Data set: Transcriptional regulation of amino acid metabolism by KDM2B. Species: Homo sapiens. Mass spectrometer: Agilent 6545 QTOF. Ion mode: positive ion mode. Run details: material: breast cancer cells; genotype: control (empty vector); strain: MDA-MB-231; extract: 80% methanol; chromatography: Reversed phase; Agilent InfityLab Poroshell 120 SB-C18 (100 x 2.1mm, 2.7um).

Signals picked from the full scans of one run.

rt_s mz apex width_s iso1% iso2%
87 503.027 4.9e5 3 - -
87 299.084 4.5e5 7 - -
87 481.046 4.4e5 3 - -
87 236.950 4.1e5 5 - -
87 525.009 3.6e5 3 - -
87 214.089 3.5e5 6 - -
87 509.976 2.7e5 5 - -
87 362.998 2.6e5 3 - -
87 467.136 2.4e5 5 - -
87 384.980 2.2e5 3 - -
87 234.953 2.2e5 5 - -
87 378.959 2.1e5 3 - -
87 707.969 2.1e5 4 - -
87 527.955 2.1e5 8 - -
87 454.955 2.1e5 3 - -
87 349.067 1.9e5 5 - -
87 694.936 1.9e5 3 - -
87 546.991 1.9e5 3 - -
87 542.948 1.7e5 5 - -
87 350.969 1.7e5 3 - -
87 314.924 1.6e5 3 - -
88 484.275 1.4e6 6 26 -
88 320.932 4.2e5 5 - -
88 260.930 2.4e5 5 - -
88 469.105 1.8e5 6 - -
88 238.948 1.7e5 5 - -
88 224.127 1.5e5 4 - -
89 112.051 8.4e5 4 - -
89 258.932 6.6e5 5 - -
89 156.102 5.7e5 3 - -
89 266.074 5.1e5 4 - -
89 203.223 3.2e5 6 - -
89 331.269 3.0e5 10 - -
89 316.891 1.8e5 5 - -
89 207.043 7.8e5 4 - -
89 186.016 4.9e5 4 - -
89 138.906 3.4e5 5 - -
89 262.906 2.9e5 6 - -
89 249.982 2.9e5 4 - -
89 222.914 2.5e5 4 - -
